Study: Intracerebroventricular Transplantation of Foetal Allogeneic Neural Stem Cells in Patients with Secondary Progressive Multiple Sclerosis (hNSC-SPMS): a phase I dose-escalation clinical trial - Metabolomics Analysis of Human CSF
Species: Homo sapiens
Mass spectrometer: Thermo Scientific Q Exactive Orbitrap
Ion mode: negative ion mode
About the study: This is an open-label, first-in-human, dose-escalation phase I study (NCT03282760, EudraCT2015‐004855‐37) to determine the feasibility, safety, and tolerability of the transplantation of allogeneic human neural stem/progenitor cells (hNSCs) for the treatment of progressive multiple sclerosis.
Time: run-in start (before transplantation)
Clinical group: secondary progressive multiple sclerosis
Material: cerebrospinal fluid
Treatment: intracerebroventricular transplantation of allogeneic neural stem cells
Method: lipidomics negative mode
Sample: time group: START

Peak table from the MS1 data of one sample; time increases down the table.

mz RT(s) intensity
673.099 273 6.8e3
311.169 273 8.9e4
403.001 273 2.2e4
222.680 273 1.5e4
455.166 273 1.4e4
664.984 273 1.1e4
731.014 273 1.1e4
228.111 273 9.3e3
209.093 273 8.3e3
288.996 274 2.7e4
223.376 274 1.7e4
292.062 274 8.3e3
743.381 274 7.9e3
417.193 274 5.0e4
352.945 274 8.2e3
159.102 274 7.7e3
166.993 275 3.5e4
441.254 275 9.8e3
282.252 275 9.0e3
169.086 275 8.2e3
479.256 275 1.5e4
183.102 275 9.6e3
194.981 275 8.9e3
391.192 275 8.7e3
173.885 276 2.0e4
320.998 276 1.6e4
448.065 276 1.0e4
339.327 276 9.1e3
199.046 276 8.2e3
201.113 276 7.7e3
162.842 276 2.3e4
309.175 276 1.3e4
205.159 276 9.3e3
421.187 277 5.7e4
417.323 277 2.3e4
245.984 277 1.0e4
279.164 277 1.0e4
220.014 277 9.7e3
241.119 277 8.2e3
150.055 277 7.9e3
212.948 277 7.4e3
596.103 277 7.0e3
144.869 277 6.2e3
683.324 277 8.3e3
477.214 277 3.6e4
463.235 277 1.9e4
468.289 278 1.2e4
330.292 278 1.1e4
429.124 278 8.9e3
534.355 278 8.4e3
203.059 278 7.7e3
126.055 278 7.6e3
425.054 278 6.9e3
385.173 278 6.8e3
719.345 278 1.7e4
527.257 278 1.7e4
594.376 278 1.0e4
695.301 278 7.5e3
704.599 278 7.5e3
288.031 279 7.8e4
437.209 279 4.1e4
239.159 279 1.2e4
478.217 279 1.2e4
787.673 279 9.6e3
773.634 279 9.5e3
209.093 279 9.0e3
279.233 279 8.3e3
142.050 279 7.7e3
859.707 279 7.2e3
195.077 279 6.7e3
211.953 279 1.9e4
184.927 280 5.0e4
422.191 280 1.6e4
159.102 281 8.3e3
179.955 281 3.3e4
279.040 281 1.6e4
214.189 281 8.3e3
554.347 281 8.0e3
195.933 281 3.7e4
192.994 281 2.1e4
221.067 281 8.6e3
176.980 282 1.1e5
334.970 282 5.0e4
194.955 282 4.1e4
361.990 282 2.6e4
350.948 282 2.2e4
190.859 282 2.1e4
336.968 282 1.9e4
320.955 282 1.7e4
178.942 282 1.5e4
162.965 282 1.5e4
171.014 282 1.4e4
330.984 282 1.1e4
352.945 282 1.1e4
275.046 282 1.1e4
347.974 282 9.4e3
374.993 282 1.0e5
219.977 282 9.1e4
345.000 282 6.6e4
329.022 282 5.2e4
163.840 282 4.3e4
392.966 282 2.8e4
394.982 282 2.8e4
222.977 282 2.7e4
360.977 282 2.3e4
393.963 282 2.0e4
346.012 282 2.0e4
501.027 282 1.7e4
192.856 282 1.6e4
167.834 282 1.6e4
247.014 282 1.6e4
427.003 282 1.5e4
320.990 282 1.4e4
279.076 282 1.2e4
188.971 282 1.2e4
377.968 282 1.1e4
172.994 282 1.0e4
232.998 282 1.0e4
304.979 282 9.8e3
204.000 283 7.5e4
220.996 283 6.3e4
157.035 283 4.5e4
379.004 283 4.2e4
441.018 283 3.9e4
377.986 283 3.0e4
378.984 283 2.6e4
174.992 283 2.5e4
254.949 283 2.3e4
341.110 283 1.7e4
212.948 283 1.6e4
476.985 283 1.6e4
456.996 283 1.5e4
259.122 283 1.3e4
231.091 283 1.1e4
188.005 283 9.4e3
238.990 283 5.3e4
376.988 283 4.4e4
303.023 283 3.5e4
425.041 283 2.8e4
284.991 283 2.3e4
286.001 283 1.5e4
258.984 283 1.5e4
394.961 283 9.9e3
299.007 284 1.2e5
365.032 284 6.7e4
381.011 284 5.2e4
237.992 284 4.6e4
400.999 284 4.1e4
269.014 284 3.6e4
318.994 284 3.5e4
238.969 284 3.4e4
260.954 284 3.4e4
178.950 284 3.3e4
194.981 284 2.8e4
447.035 284 2.4e4
161.010 284 2.2e4
463.013 284 2.2e4
276.932 284 2.1e4
194.928 284 2.1e4
271.941 284 2.0e4
351.017 284 1.8e4
127.000 284 1.7e4
190.986 284 1.7e4
229.930 284 1.7e4
243.953 284 1.5e4
201.322 284 1.3e4
220.960 284 1.3e4
483.005 284 1.3e4
196.994 284 1.2e4
399.981 284 1.1e4
168.002 284 1.1e4
159.978 284 9.1e3
305.023 284 7.1e4
141.052 284 4.6e4
316.979 284 4.6e4
325.017 284 3.8e4
398.982 284 3.2e4
238.892 284 3.0e4
260.874 284 2.6e4
174.954 284 2.5e4
407.020 284 2.4e4
223.376 284 2.4e4
318.975 284 2.2e4
317.977 284 2.0e4
243.014 284 1.9e4
172.957 284 1.8e4
480.986 284 1.8e4
154.946 284 1.7e4
137.027 284 1.6e4
215.005 284 1.5e4
263.013 284 1.4e4
240.969 284 1.2e4
156.990 284 9.7e3
238.145 284 8.5e3
159.975 285 3.5e4
222.679 285 1.9e4
226.108 285 1.4e4
272.151 285 1.1e4
174.933 285 8.1e3
184.134 285 6.9e3
